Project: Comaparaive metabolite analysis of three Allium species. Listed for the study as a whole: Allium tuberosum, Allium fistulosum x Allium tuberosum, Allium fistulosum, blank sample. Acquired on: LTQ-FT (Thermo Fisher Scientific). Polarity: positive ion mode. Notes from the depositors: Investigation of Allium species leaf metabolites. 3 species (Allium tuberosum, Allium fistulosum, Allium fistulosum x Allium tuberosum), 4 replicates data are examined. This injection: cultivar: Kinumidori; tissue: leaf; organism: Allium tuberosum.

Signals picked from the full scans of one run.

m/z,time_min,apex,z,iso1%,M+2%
311.992,2.37,2.0e4,-,-,-
814.974,2.37,2.0e4,-,-,-
609.220,2.44,1.2e4,-,-,-
821.399,2.46,1.3e4,-,-,-
811.377,2.49,2.9e4,-,-,-
1141.663,2.49,1.3e4,-,-,-
1139.620,2.49,1.2e4,1,47,-
267.952,2.54,4.6e4,-,-,-
810.322,2.61,1.5e4,-,-,-
610.295,2.63,5.0e4,-,-,-
553.931,2.71,1.7e4,-,-,-
269.948,2.71,1.4e4,-,-,-
311.001,2.75,8.4e4,-,-,-
309.994,2.75,4.0e4,-,-,-
415.198,2.75,1.7e4,-,-,-
311.002,2.80,6.0e4,-,-,-
267.952,2.80,4.8e4,-,-,-
553.932,2.80,2.4e4,-,-,-
265.954,2.83,6.0e4,-,-,-
235.182,2.85,3.1e4,-,-,-
810.301,2.90,1.4e4,-,-,-
376.038,2.92,8.3e4,-,-,-
814.974,2.95,2.0e4,-,-,-
810.481,2.95,1.6e4,-,-,-
267.952,3.00,4.1e4,-,-,-
821.408,3.05,1.6e4,2,77,-
307.997,3.07,4.6e4,-,-,-
380.033,3.07,3.3e4,-,-,-
313.992,3.07,2.7e4,-,-,-
415.199,3.07,1.9e4,-,-,-
570.317,3.07,1.3e4,-,-,-
817.975,3.12,1.5e4,-,-,-
265.954,3.14,7.2e4,-,-,-
811.378,3.14,3.9e4,-,-,-
1253.538,3.14,1.8e4,-,-,-
829.375,3.14,1.6e4,2,72,-
986.314,3.14,1.3e4,-,-,-
821.912,3.24,1.7e4,-,-,-
376.039,3.31,7.8e4,-,-,-
307.997,3.41,3.5e4,1,15,-
